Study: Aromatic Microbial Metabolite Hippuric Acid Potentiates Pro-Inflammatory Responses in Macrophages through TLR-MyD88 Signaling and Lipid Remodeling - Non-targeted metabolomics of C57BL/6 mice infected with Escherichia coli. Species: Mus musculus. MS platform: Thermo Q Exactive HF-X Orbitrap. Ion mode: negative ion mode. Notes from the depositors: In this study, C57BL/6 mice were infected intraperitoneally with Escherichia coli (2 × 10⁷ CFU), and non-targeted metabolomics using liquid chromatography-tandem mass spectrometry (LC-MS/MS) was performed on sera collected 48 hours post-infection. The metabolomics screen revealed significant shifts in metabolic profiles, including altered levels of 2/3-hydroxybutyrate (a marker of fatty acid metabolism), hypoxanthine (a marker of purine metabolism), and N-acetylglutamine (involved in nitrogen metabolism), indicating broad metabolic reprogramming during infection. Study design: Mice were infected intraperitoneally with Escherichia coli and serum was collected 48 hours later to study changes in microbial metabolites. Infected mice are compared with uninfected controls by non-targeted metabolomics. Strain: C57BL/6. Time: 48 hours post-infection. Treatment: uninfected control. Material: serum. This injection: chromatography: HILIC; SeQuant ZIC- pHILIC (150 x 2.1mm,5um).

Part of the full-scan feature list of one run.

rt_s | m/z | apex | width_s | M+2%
288 | 84.009 | 1.4e6 | 15 | -
288 | 79.957 | 2.9e5 | 7 | -
288 | 89.040 | 2.6e5 | 7 | -
289 | 112.986 | 3.2e6 | 12 | -
289 | 372.105 | 2.7e6 | 22 | -
289 | 129.019 | 2.6e6 | 54 | -
290 | 219.175 | 4.3e6 | 15 | -
290 | 191.020 | 3.5e6 | 8 | -
290 | 454.151 | 4.2e5 | 21 | -
290 | 157.087 | 2.4e5 | 142 | -
291 | 115.076 | 2.3e6 | 21 | -
291 | 112.023 | 4.8e5 | 25 | -
292 | 75.009 | 3.6e6 | 4 | -
292 | 135.031 | 1.4e6 | 4 | -
292 | 126.987 | 1.1e6 | 35 | -
292 | 79.957 | 4.0e5 | 7 | -
293 | 112.986 | 3.3e6 | 6 | -
293 | 369.061 | 3.2e6 | 18 | 3
293 | 138.020 | 3.0e6 | 7 | -
293 | 116.928 | 6.1e5 | 30 | -
293 | 265.148 | 4.3e5 | 107 | -
295 | 121.029 | 2.3e6 | 6 | -
295 | 245.078 | 1.2e6 | 21 | -
295 | 311.169 | 6.4e5 | 129 | -
295 | 134.049 | 5.0e5 | 19 | -
295 | 121.025 | 3.8e5 | 19 | -
295 | 192.067 | 2.9e5 | 18 | -
295 | 299.008 | 2.8e5 | 9 | -
296 | 155.010 | 4.1e6 | 10 | -
296 | 143.108 | 2.8e6 | 16 | -
296 | 91.022 | 2.8e6 | 22 | -
296 | 129.019 | 2.7e6 | 8 | -
296 | 87.009 | 2.0e6 | 10 | -
296 | 87.045 | 1.9e6 | 8 | -
296 | 101.061 | 1.9e6 | 6 | -
296 | 425.014 | 2.6e5 | 24 | -
297 | 147.030 | 2.6e5 | 29 | -
298 | 191.020 | 3.3e6 | 15 | -
298 | 76.970 | 8.8e5 | 82 | -
298 | 135.971 | 5.3e5 | 115 | -
299 | 186.046 | 3.7e6 | 4 | 26
299 | 155.010 | 3.6e6 | 8 | -
299 | 221.012 | 2.3e6 | 6 | -
299 | 164.072 | 1.7e6 | 6 | -
299 | 217.053 | 4.7e5 | 16 | -
300 | 144.030 | 1.2e6 | 51 | -
300 | 79.957 | 4.6e5 | 6 | -
300 | 126.020 | 4.5e5 | 49 | -
300 | 134.049 | 4.4e5 | 4 | -
301 | 119.035 | 2.6e6 | 26 | -
301 | 239.140 | 7.1e5 | 167 | -
301 | 294.993 | 4.9e5 | 62 | -
302 | 84.009 | 1.5e6 | 6 | -
302 | 139.007 | 3.1e5 | 43 | -
304 | 89.026 | 2.0e6 | 12 | -
305 | 135.031 | 4.3e6 | 18 | -
305 | 115.076 | 2.3e6 | 11 | -
305 | 87.009 | 1.6e6 | 25 | -
305 | 184.071 | 1.4e6 | 16 | -
305 | 89.032 | 4.1e5 | 6 | -
305 | 126.061 | 2.7e5 | 13 | -
306 | 138.020 | 3.1e6 | 16 | -
306 | 135.066 | 1.2e6 | 7 | -
306 | 178.051 | 6.8e5 | 17 | -
306 | 213.015 | 4.1e5 | 31 | -
306 | 79.957 | 3.8e5 | 6 | -
308 | 193.072 | 4.1e6 | 24 | -
308 | 174.099 | 1.2e6 | 6 | -
309 | 79.957 | 3.4e5 | 17 | -
309 | 94.982 | 2.9e5 | 10 | -
310 | 191.020 | 2.5e6 | 11 | -
310 | 121.029 | 2.3e6 | 10 | -
310 | 146.046 | 2.2e6 | 9 | -
310 | 73.029 | 1.1e6 | 11 | -
310 | 76.970 | 9.4e5 | 15 | -
310 | 89.031 | 2.8e5 | 8 | -
311 | 143.108 | 2.7e6 | 16 | -
313 | 103.040 | 4.5e6 | 20 | -
313 | 247.063 | 7.4e5 | 15 | -
314 | 174.099 | 3.6e6 | 6 | -
314 | 91.040 | 1.4e6 | 7 | -
314 | 89.018 | 2.6e5 | 8 | -
315 | 85.030 | 1.0e6 | 35 | -
316 | 249.008 | 5.6e5 | 25 | -
317 | 112.986 | 2.8e6 | 11 | -
318 | 84.009 | 1.5e6 | 15 | -
319 | 219.175 | 4.5e6 | 6 | -
319 | 87.045 | 2.3e6 | 17 | -
319 | 115.076 | 2.3e6 | 7 | -
319 | 101.061 | 1.8e6 | 8 | -
320 | 146.046 | 3.4e6 | 26 | -
320 | 157.123 | 2.6e6 | 38 | -
320 | 186.046 | 1.4e6 | 8 | -
320 | 173.026 | 3.5e5 | 4 | -
322 | 193.072 | 1.6e6 | 11 | -
322 | 307.084 | 8.8e5 | 16 | -
322 | 339.123 | 4.2e5 | 52 | -
322 | 164.068 | 3.5e5 | 18 | -
322 | 164.075 | 3.1e5 | 19 | -
323 | 90.028 | 2.0e6 | 32 | -
